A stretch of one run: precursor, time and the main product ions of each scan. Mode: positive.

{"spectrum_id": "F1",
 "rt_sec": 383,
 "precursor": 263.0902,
 "peakList": [[121.0165, 7], [123.1182, 6], [149.0239, 100], [149.0870, 5], [150.0202, 12], [217.0733, 6], [219.8836, 12], [243.1122, 5]]}

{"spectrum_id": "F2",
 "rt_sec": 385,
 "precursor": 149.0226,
 "peakList": [[96.0611, 5], [101.1176, 6], [108.0959, 6], [110.0659, 5], [121.0315, 64], [122.0278, 8], [149.0225, 100]]}

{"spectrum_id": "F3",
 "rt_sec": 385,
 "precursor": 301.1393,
 "peakList": [[129.0211, 7], [165.9944, 6], [181.0894, 7], [203.0204, 6], [215.0213, 11], [217.0535, 6], [222.9897, 6], [235.0499, 7], [238.9682, 7], [241.1055, 6], [242.2434, 7], [245.0787, 6], [253.0759, 17], [254.0807, 8], [267.0043, 8], [268.9969, 8], [271.0837, 37], [272.1014, 9], [276.1551, 8], [279.0557, 6], [299.0629, 7], [301.1387, 100]]}

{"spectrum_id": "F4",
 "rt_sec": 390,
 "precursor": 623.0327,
 "peakList": [[287.9482, 6], [289.9406, 5], [290.9305, 5], [291.9369, 4], [292.9205, 5], [329.9622, 5], [331.9542, 14], [351.9590, 7], [373.9615, 5], [393.9692, 21], [395.9656, 4], [413.9758, 12], [415.9722, 17], [455.9885, 24], [457.9824, 7], [475.9963, 22], [477.9917, 45], [478.9912, 4], [540.0085, 100], [541.0073, 12], [558.0187, 33], [623.0334, 98]]}

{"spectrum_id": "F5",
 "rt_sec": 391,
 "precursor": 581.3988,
 "peakList": [[105.0270, 5], [121.1035, 10], [149.0865, 5], [151.0715, 7], [164.0956, 5], [165.0971, 12], [171.0761, 7], [183.1109, 8], [184.0718, 100], [185.0723, 6], [196.1222, 8], [199.1264, 6], [201.1252, 5], [207.1381, 9], [218.1610, 7], [221.1537, 14], [247.1522, 6], [248.1536, 5], [250.1590, 7], [301.1064, 8], [301.1438, 14], [348.1816, 6]]}

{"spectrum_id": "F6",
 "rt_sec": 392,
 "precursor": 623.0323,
 "peakList": [[274.9338, 5], [287.9473, 5], [289.9445, 7], [290.9249, 5], [291.9362, 5], [329.9581, 5], [331.9532, 11], [351.9587, 9], [353.9536, 6], [393.9705, 23], [395.9658, 5], [413.9757, 15], [415.9715, 15], [455.9851, 21], [457.9800, 6], [475.9930, 26], [477.9880, 40], [540.0065, 100], [541.0106, 12], [558.0168, 32], [559.0166, 5], [623.0314, 87]]}

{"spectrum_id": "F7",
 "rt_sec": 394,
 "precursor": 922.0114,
 "peakList": [[157.0538, 6], [173.0914, 6], [175.0392, 6], [267.1924, 5], [298.8269, 6], [301.1425, 35], [302.1180, 6], [302.1530, 8], [302.8889, 5], [303.1651, 8], [341.1690, 5], [342.1474, 8], [423.0243, 5], [464.7678, 6], [641.0670, 6], [770.9741, 5], [789.9489, 9], [789.9912, 6], [799.0620, 5], [922.0239, 100]]}

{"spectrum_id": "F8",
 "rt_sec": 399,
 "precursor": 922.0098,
 "peakList": [[301.1314, 28], [301.2060, 5], [316.9960, 6], [375.1670, 6], [437.8084, 6], [531.1561, 5], [621.9995, 5], [707.9311, 5], [760.8113, 5], [922.0118, 100]]}

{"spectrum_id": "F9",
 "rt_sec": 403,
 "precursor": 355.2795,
 "peakList": [[97.0492, 7], [107.0537, 5], [117.0702, 10], [147.0844, 6], [149.0240, 6], [152.9751, 7], [162.0079, 5], [176.9532, 6], [188.1406, 5], [231.1490, 8], [231.9445, 5], [286.1232, 5], [295.0949, 6], [301.2388, 5], [318.1667, 6], [353.3455, 6], [355.2777, 100]]}

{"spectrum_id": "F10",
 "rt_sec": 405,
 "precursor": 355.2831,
 "peakList": [[99.0526, 6], [99.0685, 10], [117.0760, 7], [123.1088, 7], [134.9947, 6], [149.0174, 14], [164.0001, 6], [167.0314, 9], [177.1090, 6], [179.1044, 7], [190.9971, 6], [213.1602, 6], [230.1271, 7], [261.1515, 8], [291.0301, 6], [321.2433, 5], [352.2272, 7], [355.2795, 100]]}

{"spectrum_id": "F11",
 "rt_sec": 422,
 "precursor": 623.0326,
 "peakList": [[269.9352, 5], [287.9454, 6], [289.9401, 9], [291.9354, 5], [311.9483, 5], [331.9520, 17], [351.9612, 12], [352.9454, 5], [353.9544, 6], [393.9689, 27], [395.9637, 7], [413.9756, 20], [415.9692, 17], [455.9835, 25], [457.9825, 7], [475.9923, 24], [477.9880, 45], [478.9872, 7], [540.0037, 100], [541.0056, 12], [558.0164, 38], [623.0305, 92]]}

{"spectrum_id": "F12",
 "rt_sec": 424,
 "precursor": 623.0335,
 "peakList": [[269.9408, 5], [287.9467, 5], [289.9437, 10], [290.9280, 6], [329.9590, 8], [331.9564, 17], [351.9596, 10], [353.9536, 6], [373.9636, 6], [393.9719, 27], [395.9709, 5], [413.9780, 19], [415.9731, 20], [455.9904, 19], [457.9877, 7], [475.9933, 28], [477.9899, 43], [478.9943, 6], [540.0080, 100], [541.0074, 13], [558.0208, 34], [623.0332, 94]]}

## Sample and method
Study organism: Coral
Mass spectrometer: Q Exactive
Dataset: Coral Organelles
